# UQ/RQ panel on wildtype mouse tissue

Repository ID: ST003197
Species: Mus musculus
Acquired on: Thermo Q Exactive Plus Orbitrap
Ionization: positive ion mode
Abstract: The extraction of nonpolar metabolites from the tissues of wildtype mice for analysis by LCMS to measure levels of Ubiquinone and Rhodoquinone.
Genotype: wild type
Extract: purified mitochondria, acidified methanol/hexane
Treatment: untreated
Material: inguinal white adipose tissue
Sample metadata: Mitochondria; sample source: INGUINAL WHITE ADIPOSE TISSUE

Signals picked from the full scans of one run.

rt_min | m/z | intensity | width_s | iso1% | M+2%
10.78 | 611.2 | 2.0e4 | 17 | - | -
10.78 | 741.5 | 1.7e4 | 39 | - | -
10.78 | 610.2 | 2.7e4 | 2 | - | -
10.79 | 664.5 | 7.7e4 | 1 | - | -
10.79 | 603.5 | 1.9e4 | 7 | - | -
10.79 | 928.8 | 2.9e4 | 2 | - | -
10.80 | 684.2 | 4.5e4 | 35 | - | -
10.80 | 809.6 | 4.2e4 | 13 | - | -
10.80 | 663.4 | 1.1e5 | 1 | - | -
10.81 | 928.8 | 2.8e4 | 2 | 58 | -
10.81 | 760.6 | 8.3e4 | 2 | - | -
10.81 | 808.6 | 8.0e4 | 1 | - | -
10.82 | 806.6 | 9.2e4 | 6 | - | -
10.82 | 610.2 | 2.9e4 | 2 | - | -
10.82 | 680.5 | 3.3e4 | 28 | - | -
10.82 | 665.5 | 2.7e4 | 49 | - | -
10.82 | 605.5 | 2.3e4 | 3 | - | -
10.83 | 807.6 | 4.6e4 | 9 | - | -
10.83 | 759.6 | 6.0e4 | 5 | - | -
10.83 | 610.2 | 2.9e4 | 2 | - | -
10.83 | 681.5 | 1.6e4 | 55 | - | -
10.83 | 761.6 | 3.5e4 | 4 | - | -
10.83 | 759.2 | 2.5e4 | 76 | - | -
10.84 | 815.7 | 1.8e4 | 4 | - | -
10.84 | 928.8 | 2.8e4 | 1 | 63 | -
10.85 | 808.6 | 8.0e4 | 4 | - | -
10.85 | 612.2 | 1.5e4 | 16 | - | -
10.85 | 928.8 | 2.8e4 | 5 | - | -
10.85 | 815.7 | 1.9e4 | 2 | - | -
10.86 | 761.6 | 3.6e4 | 6 | - | -
10.86 | 760.6 | 8.1e4 | 2 | - | -
10.86 | 748.5 | 5.6e4 | 15 | - | -
10.86 | 605.5 | 2.2e4 | 3 | - | -
10.87 | 766.5 | 4.9e4 | 72 | - | -
10.87 | 782.6 | 6.1e4 | 21 | - | -
10.87 | 749.5 | 4.2e4 | 26 | - | -
10.87 | 836.5 | 3.7e4 | 9 | - | -
10.88 | 785.6 | 2.0e4 | 52 | - | -
10.89 | 610.2 | 2.6e4 | 1 | - | -
10.89 | 735.6 | 1.8e4 | 23 | - | -
